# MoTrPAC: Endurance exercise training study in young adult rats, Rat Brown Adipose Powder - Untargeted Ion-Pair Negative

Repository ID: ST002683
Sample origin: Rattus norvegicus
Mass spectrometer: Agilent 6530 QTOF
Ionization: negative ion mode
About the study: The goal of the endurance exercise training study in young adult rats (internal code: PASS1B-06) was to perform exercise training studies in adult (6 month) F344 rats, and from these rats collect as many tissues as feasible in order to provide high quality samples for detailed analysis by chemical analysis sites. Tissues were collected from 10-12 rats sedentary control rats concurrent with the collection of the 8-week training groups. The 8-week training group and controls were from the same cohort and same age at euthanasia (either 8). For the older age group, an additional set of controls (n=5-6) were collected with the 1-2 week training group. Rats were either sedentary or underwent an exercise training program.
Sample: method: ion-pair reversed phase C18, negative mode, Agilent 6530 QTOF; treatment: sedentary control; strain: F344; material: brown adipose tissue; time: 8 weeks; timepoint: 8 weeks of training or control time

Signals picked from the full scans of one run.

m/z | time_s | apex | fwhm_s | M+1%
372.960 | 422 | 7.0e3 | 8 | -
536.096 | 422 | 7.0e3 | 9 | -
454.963 | 422 | 3.7e3 | 11 | -
385.028 | 422 | 3.0e3 | 5 | -
192.989 | 422 | 2.9e3 | 10 | -
390.933 | 422 | 2.6e3 | 9 | -
226.927 | 422 | 2.5e3 | 9 | -
96.970 | 423 | 9.8e3 | 19 | -
296.974 | 423 | 5.3e3 | 8 | -
268.977 | 423 | 3.4e3 | 12 | -
368.153 | 423 | 3.4e3 | 13 | -
115.921 | 423 | 3.0e3 | 11 | -
253.010 | 423 | 3.0e3 | 12 | -
558.079 | 423 | 2.9e3 | 8 | -
362.989 | 424 | 4.8e3 | 9 | -
328.936 | 424 | 4.6e3 | 12 | 33
508.202 | 424 | 3.8e3 | 10 | -
363.098 | 424 | 3.2e3 | 5 | -
274.991 | 424 | 3.1e3 | 11 | -
61.989 | 425 | 9.0e3 | 14 | -
132.924 | 425 | 4.9e3 | 13 | -
498.985 | 425 | 4.2e3 | 8 | -
401.025 | 425 | 4.1e3 | 10 | -
463.015 | 425 | 3.9e3 | 4 | -
326.984 | 425 | 2.7e3 | 7 | -
318.951 | 425 | 2.5e3 | 10 | -
141.017 | 426 | 1.1e4 | 9 | -
130.945 | 426 | 1.1e4 | 11 | -
311.015 | 426 | 4.8e3 | 9 | -
276.942 | 426 | 4.8e3 | 11 | -
358.946 | 426 | 4.0e3 | 12 | -
313.991 | 426 | 3.4e3 | 6 | -
236.948 | 426 | 3.2e3 | 12 | -
99.926 | 426 | 3.0e3 | 11 | -
459.031 | 426 | 2.8e3 | 10 | -
505.002 | 427 | 6.9e3 | 6 | -
398.982 | 427 | 6.2e3 | 10 | -
374.993 | 427 | 5.6e3 | 10 | -
350.978 | 427 | 5.0e3 | 11 | -
347.013 | 427 | 4.7e3 | 6 | -
328.005 | 427 | 4.3e3 | 5 | -
305.023 | 427 | 4.1e3 | 12 | -
387.024 | 427 | 4.0e3 | 8 | -
346.297 | 427 | 3.8e3 | 34 | -
242.965 | 427 | 3.6e3 | 10 | -
550.112 | 427 | 3.5e3 | 6 | -
474.973 | 427 | 3.4e3 | 10 | -
429.016 | 427 | 3.3e3 | 7 | -
511.015 | 427 | 3.2e3 | 6 | -
400.972 | 427 | 2.9e3 | 7 | -
432.977 | 427 | 2.8e3 | 9 | -
438.993 | 427 | 2.8e3 | 10 | -
487.061 | 427 | 2.6e3 | 5 | -
423.002 | 428 | 1.2e4 | 9 | -
146.967 | 428 | 1.2e4 | 8 | -
381.009 | 428 | 9.3e3 | 10 | -
340.998 | 428 | 8.9e3 | 8 | -
325.031 | 428 | 7.7e3 | 7 | -
347.103 | 428 | 4.9e3 | 6 | -
119.947 | 428 | 4.0e3 | 8 | -
480.987 | 428 | 3.9e3 | 9 | -
456.995 | 428 | 3.0e3 | 7 | -
516.955 | 428 | 3.0e3 | 8 | -
587.005 | 428 | 2.8e3 | 6 | -
356.996 | 428 | 2.6e3 | 6 | -
282.958 | 428 | 2.5e3 | 10 | -
100.934 | 428 | 2.5e3 | 13 | -
473.047 | 429 | 3.2e3 | 7 | -
796.075 | 430 | 5.2e3 | 4 | 48
928.118 | 430 | 3.9e3 | 4 | -
914.100 | 430 | 3.3e3 | 4 | -
1086.136 | 430 | 2.8e3 | 11 | -
366.104 | 431 | 4.9e3 | 8 | -
700.075 | 431 | 4.8e3 | 9 | -
468.130 | 431 | 3.5e3 | 6 | -
686.089 | 431 | 2.8e3 | 9 | -
970.188 | 431 | 2.5e3 | 8 | 51
1012.632 | 432 | 8.2e3 | 8 | 77
559.027 | 432 | 3.8e3 | 9 | -
963.157 | 433 | 1.4e4 | 8 | 42
356.059 | 433 | 6.5e3 | 7 | -
655.995 | 433 | 2.9e3 | 9 | -
951.607 | 433 | 2.5e3 | 8 | 82
698.078 | 434 | 1.1e4 | 9 | 28
288.040 | 434 | 2.8e3 | 4 | -
576.031 | 435 | 9.8e3 | 9 | 19
982.152 | 435 | 9.0e3 | 9 | 45
638.024 | 435 | 6.8e3 | 10 | -
969.185 | 435 | 6.3e3 | 9 | -
673.093 | 435 | 5.7e3 | 9 | 48
408.012 | 435 | 3.6e3 | 7 | -
130.051 | 435 | 3.5e3 | 4 | -
718.023 | 435 | 2.6e3 | 8 | -
245.991 | 435 | 2.6e3 | 5 | -
1023.621 | 435 | 2.6e3 | 8 | 105
720.056 | 436 | 1.3e4 | 10 | 28
782.060 | 436 | 1.0e4 | 11 | 29
319.044 | 436 | 8.3e3 | 13 | -
1015.638 | 436 | 7.8e3 | 8 | 92
954.615 | 436 | 6.5e3 | 8 | 24
1064.628 | 436 | 5.1e3 | 8 | 66
196.029 | 436 | 4.6e3 | 6 | -
603.049 | 436 | 3.9e3 | 9 | -
955.117 | 436 | 3.6e3 | 8 | -
802.029 | 436 | 3.2e3 | 7 | -
856.098 | 436 | 3.0e3 | 10 | 45
962.598 | 436 | 2.9e3 | 8 | 41
842.073 | 436 | 2.6e3 | 5 | -
747.079 | 437 | 1.2e4 | 7 | 28
726.041 | 437 | 3.8e3 | 7 | 46
804.041 | 437 | 2.9e3 | 5 | -
119.947 | 438 | 4.0e3 | 4 | -
1105.106 | 439 | 2.5e3 | 9 | -
143.992 | 440 | 5.8e3 | 13 | -
1023.101 | 440 | 3.2e3 | 5 | -
383.984 | 440 | 2.6e3 | 12 | -
385.038 | 441 | 6.0e3 | 8 | -
429.006 | 441 | 3.8e3 | 5 | -
301.981 | 441 | 3.6e3 | 12 | -
407.023 | 442 | 1.2e4 | 8 | -
667.079 | 442 | 5.1e3 | 5 | 36
404.048 | 443 | 1.1e4 | 9 | 17
426.029 | 443 | 9.2e3 | 10 | -
219.979 | 443 | 6.1e3 | 13 | -
344.027 | 443 | 6.0e3 | 8 | -
420.018 | 443 | 5.6e3 | 8 | -
421.971 | 443 | 4.8e3 | 9 | -
502.016 | 443 | 4.5e3 | 9 | 29
442.001 | 443 | 3.8e3 | 9 | -
508.031 | 443 | 3.5e3 | 9 | 36
582.075 | 443 | 3.4e3 | 7 | -
382.012 | 443 | 2.8e3 | 15 | -
480.035 | 443 | 2.8e3 | 9 | -
343.998 | 443 | 2.7e3 | 6 | -
259.023 | 444 | 6.6e3 | 10 | -
358.949 | 444 | 5.3e3 | 9 | -
470.226 | 444 | 4.5e3 | 12 | 30
119.948 | 444 | 4.2e3 | 7 | -
343.969 | 444 | 2.7e3 | 9 | -
387.027 | 445 | 7.1e3 | 8 | -
440.965 | 445 | 4.9e3 | 6 | -
282.959 | 445 | 3.9e3 | 9 | -
522.965 | 445 | 3.3e3 | 9 | -
218.007 | 445 | 2.7e3 | 16 | -
234.976 | 446 | 1.2e4 | 18 | 12
505.001 | 446 | 1.1e4 | 9 | -
340.996 | 446 | 8.8e3 | 9 | 15
463.013 | 446 | 8.5e3 | 10 | -
305.024 | 446 | 8.2e3 | 9 | -
316.980 | 446 | 5.6e3 | 16 | -
587.003 | 446 | 4.7e3 | 7 | -
434.951 | 446 | 3.7e3 | 9 | -
516.956 | 446 | 3.6e3 | 7 | -
556.971 | 446 | 3.1e3 | 27 | -
176.989 | 446 | 3.1e3 | 8 | -
545.013 | 446 | 2.7e3 | 8 | -
538.996 | 446 | 2.7e3 | 9 | -
173.013 | 446 | 2.6e3 | 9 | -
422.999 | 447 | 1.4e4 | 12 | 16
398.983 | 447 | 7.6e3 | 14 | -
480.985 | 447 | 6.1e3 | 7 | 23
498.985 | 447 | 6.1e3 | 9 | -
469.029 | 447 | 3.9e3 | 8 | -
400.979 | 447 | 3.4e3 | 7 | -
580.987 | 447 | 3.3e3 | 12 | 39
347.013 | 447 | 3.3e3 | 6 | -
171.987 | 448 | 2.9e3 | 7 | -
507.001 | 449 | 4.0e3 | 9 | -
466.992 | 449 | 3.5e3 | 7 | -
384.985 | 449 | 3.2e3 | 6 | -
524.977 | 449 | 2.9e3 | 22 | -
442.973 | 449 | 2.7e3 | 25 | -
310.087 | 449 | 2.5e3 | 5 | -
342.997 | 450 | 6.7e3 | 8 | -
113.023 | 450 | 6.0e3 | 9 | -
425.000 | 450 | 5.7e3 | 10 | -
349.012 | 450 | 3.8e3 | 12 | -
389.070 | 450 | 3.6e3 | 4 | -
263.078 | 450 | 3.2e3 | 6 | -
115.997 | 450 | 2.9e3 | 5 | -
363.003 | 450 | 2.6e3 | 10 | -
189.008 | 451 | 8.4e3 | 8 | -
157.012 | 451 | 7.3e3 | 6 | -
85.028 | 451 | 5.9e3 | 5 | -
283.006 | 451 | 4.4e3 | 4 | -
468.989 | 451 | 4.2e3 | 6 | -
437.003 | 451 | 4.1e3 | 8 | -
185.007 | 451 | 3.6e3 | 8 | -
111.009 | 451 | 3.1e3 | 5 | -
161.013 | 451 | 3.1e3 | 6 | -
339.004 | 451 | 3.0e3 | 5 | -
206.981 | 451 | 2.9e3 | 7 | -
474.978 | 452 | 6.7e3 | 4 | -
1024.007 | 452 | 4.9e3 | 6 | -
75.010 | 452 | 4.5e3 | 6 | -
600.972 | 452 | 4.4e3 | 6 | -
547.118 | 452 | 3.4e3 | 6 | -
55.018 | 452 | 3.3e3 | 4 | -
271.011 | 452 | 2.9e3 | 9 | -
481.004 | 453 | 1.1e4 | 4 | -
